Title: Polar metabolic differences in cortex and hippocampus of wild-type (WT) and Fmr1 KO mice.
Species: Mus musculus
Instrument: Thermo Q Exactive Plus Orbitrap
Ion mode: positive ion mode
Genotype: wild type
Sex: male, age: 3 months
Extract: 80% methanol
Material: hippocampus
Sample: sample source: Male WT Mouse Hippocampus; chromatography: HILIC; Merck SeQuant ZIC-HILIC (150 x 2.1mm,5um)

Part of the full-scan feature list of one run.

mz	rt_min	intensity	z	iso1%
73.077	0.51	2.1e5	-	-
156.081	0.51	8.8e4	-	-
232.040	0.51	4.6e4	-	-
201.138	0.51	4.5e4	-	-
134.096	0.51	4.4e4	-	-
353.185	0.51	4.3e4	-	-
160.103	0.51	4.0e4	-	-
208.133	0.51	3.8e4	-	-
209.190	0.51	3.6e4	-	-
146.154	0.51	3.3e4	-	-
204.138	0.51	3.0e4	-	-
161.132	0.51	2.9e4	-	-
132.077	0.51	2.7e4	-	-
97.040	0.51	2.6e4	-	-
125.096	0.51	2.3e4	-	-
137.025	0.54	3.5e4	-	-
241.216	0.54	2.6e4	-	-
212.105	0.59	4.5e4	-	-
168.102	0.59	2.9e4	-	-
107.061	0.59	2.4e4	-	-
158.083	0.61	8.7e4	-	-
187.107	0.61	3.9e4	-	-
225.138	0.61	3.8e4	-	-
130.065	0.61	3.5e4	-	-
424.133	0.61	2.9e4	-	-
181.060	0.61	2.7e4	-	-
195.113	0.63	2.7e4	-	-
391.283	0.63	2.4e4	-	-
235.080	0.66	4.1e4	-	-
100.040	0.66	3.5e4	-	-
219.185	0.66	2.9e4	-	-
102.055	0.68	3.2e4	-	-
212.128	0.68	2.9e4	-	-
164.115	0.68	2.7e4	-	-
130.164	0.68	2.6e4	-	-
178.086	0.71	3.2e4	-	-
164.136	0.71	2.9e4	-	-
264.195	0.71	2.8e4	-	-
664.456	0.71	2.7e4	-	-
123.964	0.73	4.8e4	-	-
90.055	0.73	3.9e4	-	-
203.052	0.73	3.5e4	-	-
75.094	0.73	3.2e4	-	-
184.133	0.73	3.0e4	-	-
173.156	0.73	2.7e4	-	-
137.096	0.73	2.6e4	-	-
151.112	0.76	2.8e4	-	-
235.169	0.76	2.3e4	-	-
236.073	0.76	2.1e4	-	-
226.913	0.78	2.4e5	-	-
121.966	0.78	9.7e4	-	-
118.082	0.78	5.2e4	-	-
199.131	0.78	3.0e4	-	-
260.193	0.78	2.9e4	-	-
146.154	0.78	2.9e4	-	-
221.117	0.78	2.7e4	-	-
82.066	0.78	2.5e4	-	-
186.149	0.80	3.1e4	-	-
154.097	0.80	2.5e4	-	-
140.071	0.83	3.5e4	-	-
465.196	0.85	6.4e4	-	-
209.154	0.85	3.8e4	-	-
161.111	0.85	2.6e4	-	-
133.086	0.85	2.2e4	-	-
158.083	0.88	5.2e4	-	-
137.025	0.88	3.5e4	-	-
121.029	0.88	2.8e4	-	-
223.169	0.90	3.1e4	-	-
165.091	0.90	2.2e4	-	-
103.956	0.93	5.9e5	-	-
105.954	0.93	3.0e5	-	-
224.914	0.93	2.7e5	-	-
121.966	0.93	1.1e5	-	-
212.086	0.93	4.5e4	-	-
101.071	0.93	3.2e4	-	-
79.042	0.93	3.1e4	-	-
134.118	0.93	2.7e4	-	-
105.045	0.93	2.1e4	-	-
132.077	0.93	2.1e4	-	-
131.163	0.95	4.3e5	-	-
177.127	0.95	3.2e4	-	-
263.081	0.95	2.9e4	-	-
217.107	0.97	5.5e4	-	-
212.105	0.97	5.4e4	-	-
171.156	0.97	4.5e4	-	-
332.185	0.97	2.7e4	-	-
174.091	1.00	8.0e4	-	-
125.096	1.00	3.0e4	-	-
225.123	1.00	3.0e4	-	-
93.070	1.00	2.9e4	-	-
137.096	1.00	2.1e4	-	-
92.037	1.02	4.1e5	-	-
235.205	1.02	3.3e4	-	-
198.149	1.02	2.5e4	-	-
230.248	1.02	1.9e4	-	-
435.167	1.05	9.2e5	1	20
103.956	1.05	9.1e5	-	-
278.038	1.05	7.1e5	-	-
183.186	1.05	6.4e5	-	-
423.130	1.05	5.7e5	1	18
131.162	1.05	5.6e5	-	-
290.074	1.05	4.2e5	-	-
168.069	1.05	4.0e5	-	-
411.094	1.05	4.0e5	-	-
243.185	1.05	3.9e5	-	-
409.271	1.05	3.5e5	-	-
369.083	1.05	3.1e5	-	-
280.036	1.05	2.9e5	-	-
224.914	1.05	2.8e5	-	-
393.297	1.05	2.8e5	-	-
280.096	1.05	2.7e5	-	-
381.120	1.05	2.6e5	-	-
236.028	1.05	2.5e5	-	-
133.076	1.05	2.3e5	-	-
352.182	1.05	2.2e5	1	18
129.048	1.05	2.2e5	-	-
292.072	1.05	2.1e5	-	-
182.190	1.05	1.9e5	-	-
213.138	1.05	1.8e5	-	-
229.170	1.05	1.8e5	-	-
463.198	1.05	1.7e5	-	-
121.966	1.05	1.6e5	-	-
413.092	1.05	1.5e5	-	-
371.081	1.05	1.5e5	-	-
327.073	1.05	1.5e5	-	-
173.115	1.05	1.4e5	-	-
383.117	1.05	1.3e5	-	-
470.420	1.05	1.3e5	-	-
382.041	1.05	1.3e5	-	-
445.407	1.05	1.2e5	-	-
238.026	1.05	1.2e5	-	-
294.254	1.05	1.1e5	-	-
176.020	1.05	1.1e5	-	-
530.529	1.05	1.1e5	-	-
409.151	1.05	1.1e5	-	-
458.384	1.05	1.1e5	-	-
203.121	1.05	9.8e4	-	-
209.107	1.05	9.1e4	-	-
147.092	1.05	8.5e4	-	-
329.071	1.05	8.0e4	-	-
214.159	1.05	7.9e4	-	-
397.114	1.05	7.5e4	-	-
261.131	1.05	7.3e4	-	-
131.962	1.05	7.0e4	-	-
170.165	1.05	6.6e4	-	-
201.138	1.05	6.4e4	-	-
130.065	1.05	6.4e4	-	-
384.039	1.05	6.2e4	-	-
161.107	1.05	6.2e4	-	-
187.107	1.05	6.0e4	-	-
136.086	1.05	5.8e4	-	-
160.103	1.05	5.5e4	-	-
239.248	1.05	5.1e4	-	-
163.098	1.05	4.8e4	-	-
165.048	1.05	4.7e4	-	-
182.118	1.05	4.7e4	-	-
130.164	1.05	4.3e4	-	-
222.112	1.05	4.1e4	-	-
271.143	1.05	4.1e4	-	-
550.628	1.05	4.1e4	-	-
184.206	1.05	4.0e4	-	-
167.081	1.05	3.9e4	-	-
106.065	1.05	3.8e4	-	-
134.096	1.05	3.8e4	-	-
291.253	1.05	3.7e4	-	-
170.060	1.05	3.6e4	-	-
208.133	1.05	3.5e4	-	-
121.065	1.05	3.2e4	-	-
284.331	1.05	3.2e4	-	-
151.075	1.05	3.2e4	-	-
140.143	1.05	3.1e4	-	-
148.097	1.05	3.1e4	-	-
146.154	1.05	3.1e4	-	-
203.183	1.05	3.0e4	-	-
301.141	1.05	2.9e4	-	-
177.102	1.05	2.9e4	-	-
264.196	1.07	4.2e4	-	-
152.118	1.07	2.4e4	-	-
200.128	1.07	2.4e4	-	-
285.200	1.10	2.8e4	-	-
176.107	1.10	2.6e4	-	-
97.040	1.10	2.5e4	-	-
178.086	1.12	2.6e4	-	-
86.097	1.14	8.5e5	-	-
325.143	1.14	3.6e4	-	-
190.050	1.14	3.1e4	-	-
124.039	1.14	2.6e4	-	-
105.954	1.17	4.3e5	-	-
226.913	1.17	2.2e5	-	-
274.097	1.17	1.6e5	-	-
280.263	1.17	3.5e4	-	-
279.231	1.17	3.1e4	-	-
212.033	1.17	3.1e4	-	-
290.269	1.17	2.4e4	-	-
242.248	1.17	2.2e4	-	-
391.284	1.17	2.1e4	-	-
113.108	1.19	1.1e6	-	-
132.166	1.19	3.4e4	-	-
177.055	1.19	3.1e4	-	-
295.226	1.19	2.4e4	-	-
